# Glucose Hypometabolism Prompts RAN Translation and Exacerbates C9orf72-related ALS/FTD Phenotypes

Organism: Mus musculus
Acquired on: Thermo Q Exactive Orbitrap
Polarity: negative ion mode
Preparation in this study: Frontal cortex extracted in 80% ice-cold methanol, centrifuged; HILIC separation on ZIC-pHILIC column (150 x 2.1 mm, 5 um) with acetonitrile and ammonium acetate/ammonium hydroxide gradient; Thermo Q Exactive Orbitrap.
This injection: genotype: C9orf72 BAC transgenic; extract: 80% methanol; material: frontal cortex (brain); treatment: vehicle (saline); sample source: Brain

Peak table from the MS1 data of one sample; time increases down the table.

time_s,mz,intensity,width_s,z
370,145.025,2.8e4,18,-
371,220.008,1.1e5,15,-
372,192.989,7.4e4,19,-
372,369.037,3.1e4,14,-
372,198.027,2.9e4,9,-
372,402.127,2.5e4,15,-
372,168.066,1.9e4,96,-
374,171.008,1.9e5,15,1
374,457.058,7.3e4,18,-
374,346.119,5.3e4,14,-
374,451.040,4.0e4,15,-
374,359.046,3.3e4,19,-
374,92.025,2.8e4,19,-
374,194.986,2.7e4,18,-
374,274.993,2.7e4,18,-
374,302.066,2.6e4,21,-
374,316.982,2.3e4,10,-
374,329.085,2.2e4,16,-
375,309.025,1.3e5,14,1
375,533.075,7.0e4,11,-
375,391.029,5.8e4,14,-
375,451.072,5.1e4,11,-
375,251.003,3.0e4,11,-
375,549.049,2.3e4,13,-
375,127.076,2.0e4,153,-
375,435.063,2.0e4,9,-
376,191.082,2.6e5,13,1
376,271.069,1.7e5,11,1
376,294.048,3.6e4,13,-
376,309.047,3.3e4,15,-
376,277.043,3.2e4,15,-
376,119.030,2.9e4,24,-
376,233.008,2.7e4,20,-
376,473.032,2.4e4,17,-
376,412.970,2.1e4,11,-
377,135.038,7.0e4,13,-
377,397.036,5.2e4,17,-
377,135.020,3.2e4,49,-
377,217.022,2.3e4,13,-
377,195.052,2.0e4,13,-
379,135.072,7.9e4,8,-
379,134.991,4.9e4,9,-
379,218.037,4.6e4,19,-
379,258.921,3.2e4,32,-
379,261.055,2.1e4,15,-
379,533.043,2.0e4,14,-
380,299.037,2.6e5,22,1
380,157.013,6.6e4,21,-
380,148.906,5.8e4,6,-
380,375.023,4.1e4,20,-
380,315.011,3.2e4,23,-
380,428.121,2.7e4,14,-
380,183.006,2.5e4,15,-
380,128.030,2.3e4,9,-
381,212.002,2.1e5,15,1
381,276.931,4.0e4,35,-
381,135.050,3.1e4,87,-
381,198.954,3.0e4,18,-
381,336.993,2.4e4,13,-
381,88.988,2.0e4,71,-
382,321.019,1.0e5,14,1
382,239.016,1.9e4,20,-
384,403.022,2.1e4,10,-
385,96.970,2.5e5,18,-
385,146.908,2.0e5,22,-
385,170.833,1.1e5,9,-
385,98.967,8.4e4,18,-
385,168.836,7.7e4,9,-
385,172.830,6.2e4,11,-
385,132.868,3.3e4,12,-
385,174.829,2.6e4,8,-
386,94.980,2.1e5,158,-
386,119.046,2.6e4,16,-
386,178.880,2.1e4,16,-
386,226.083,2.1e4,12,-
389,148.906,8.3e4,11,-
390,340.924,4.2e4,30,-
390,204.970,2.8e4,32,-
390,220.028,2.7e4,12,-
390,322.092,2.5e4,13,-
392,181.009,6.3e4,35,-
392,220.065,2.6e4,13,-
393,229.048,3.8e4,13,-
393,164.063,2.6e4,12,-
394,162.023,2.6e5,14,1
394,193.071,7.0e4,13,-
394,246.981,4.4e4,31,-
394,187.108,3.5e4,14,-
394,249.049,2.1e4,10,-
396,147.045,1.0e5,14,-
396,223.020,9.8e4,33,-
396,213.017,4.2e4,13,-
396,352.104,2.9e4,35,-
396,338.088,2.9e4,18,-
396,141.011,2.8e4,21,-
396,328.077,2.4e4,10,-
396,195.087,2.3e4,10,-
396,119.001,2.3e4,104,-
397,158.046,1.5e5,13,-
397,351.132,5.5e4,10,1
397,135.066,5.2e4,12,-
397,260.059,4.4e4,13,-
397,263.012,2.9e4,31,-
398,246.074,2.3e5,13,1
398,299.006,4.8e4,33,-
398,381.009,2.1e4,30,-
398,222.030,1.9e4,12,-
400,283.028,2.8e4,40,-
400,128.030,2.6e4,14,-
400,204.064,2.2e4,18,-
401,338.037,5.6e4,14,-
401,356.098,3.2e4,15,-
401,252.087,2.9e4,13,-
401,235.072,2.1e4,15,-
401,163.015,1.9e4,83,-
403,258.055,2.3e4,10,-
405,344.132,5.4e4,13,-
405,130.081,4.8e4,15,-
405,125.900,4.2e4,24,-
405,103.004,2.6e4,21,-
405,222.077,2.6e4,9,-
405,141.022,2.3e4,34,-
405,130.080,2.1e4,14,-
405,201.088,1.9e4,13,-
406,158.118,2.0e5,11,1
406,262.129,7.3e4,11,-
406,170.833,4.2e4,36,-
406,130.128,2.2e4,15,-
406,272.097,2.1e4,80,-
407,202.108,1.1e5,13,1
407,226.075,5.1e4,10,-
407,210.931,5.1e4,18,-
407,218.139,3.9e4,11,-
407,305.023,3.5e4,31,-
407,253.019,2.2e4,15,-
407,317.148,2.0e4,9,-
407,330.996,1.9e4,11,-
408,212.090,2.0e5,10,1
408,208.934,1.3e5,25,-
408,235.953,1.0e5,24,-
408,304.052,6.5e4,13,-
408,283.164,4.2e4,8,-
408,322.114,3.5e4,10,-
408,119.038,3.2e4,120,-
408,304.103,3.0e4,9,-
410,173.957,4.0e4,28,-
410,232.046,2.0e4,92,-
411,131.084,4.5e4,13,-
411,132.982,2.9e4,91,-
412,141.011,3.1e4,44,-
415,189.034,2.2e5,10,-
415,194.906,2.1e5,51,-
415,325.107,5.3e4,12,-
415,215.103,4.4e4,9,-
415,381.060,4.2e4,9,-
415,363.050,2.6e4,7,-
415,171.077,2.5e4,153,-
415,218.012,2.3e4,9,-
415,507.065,2.0e4,22,-
415,169.050,1.9e4,105,-
416,116.928,8.6e4,42,-
416,208.028,4.9e4,12,-
416,151.007,3.7e4,13,-
416,119.030,3.1e4,25,-
416,449.024,3.1e4,21,-
416,128.030,2.9e4,21,-
416,324.039,2.4e4,13,-
416,138.031,2.2e4,96,-
417,116.035,2.4e5,45,-
417,175.061,3.8e4,30,-
417,425.112,2.5e4,18,-
417,391.020,2.0e4,57,-
418,132.012,2.4e5,11,-
418,176.093,1.8e5,11,-
418,384.152,3.6e4,9,-
418,325.032,2.7e4,18,-
418,88.012,2.5e4,25,-
418,165.055,2.3e4,102,-
420,573.109,4.5e4,12,-
420,721.142,2.9e4,18,-
420,293.069,2.9e4,10,-
420,655.112,2.1e4,14,-
421,180.033,1.3e5,12,-
421,305.047,1.1e5,15,-
421,294.993,9.5e4,20,-
421,425.062,5.1e4,17,-
421,293.997,3.3e4,18,-
421,318.028,3.0e4,5,-
421,140.072,2.7e4,38,-
421,119.069,2.4e4,64,-
421,151.026,2.0e4,127,-
422,254.080,2.5e5,10,1
422,268.070,2.2e5,13,-
422,392.068,1.7e5,12,1
422,803.234,1.2e5,10,1
422,825.216,1.1e5,12,1
422,847.198,1.1e5,13,1
422,400.054,8.0e4,11,-
422,494.169,7.5e4,9,-
422,754.264,4.0e4,6,-
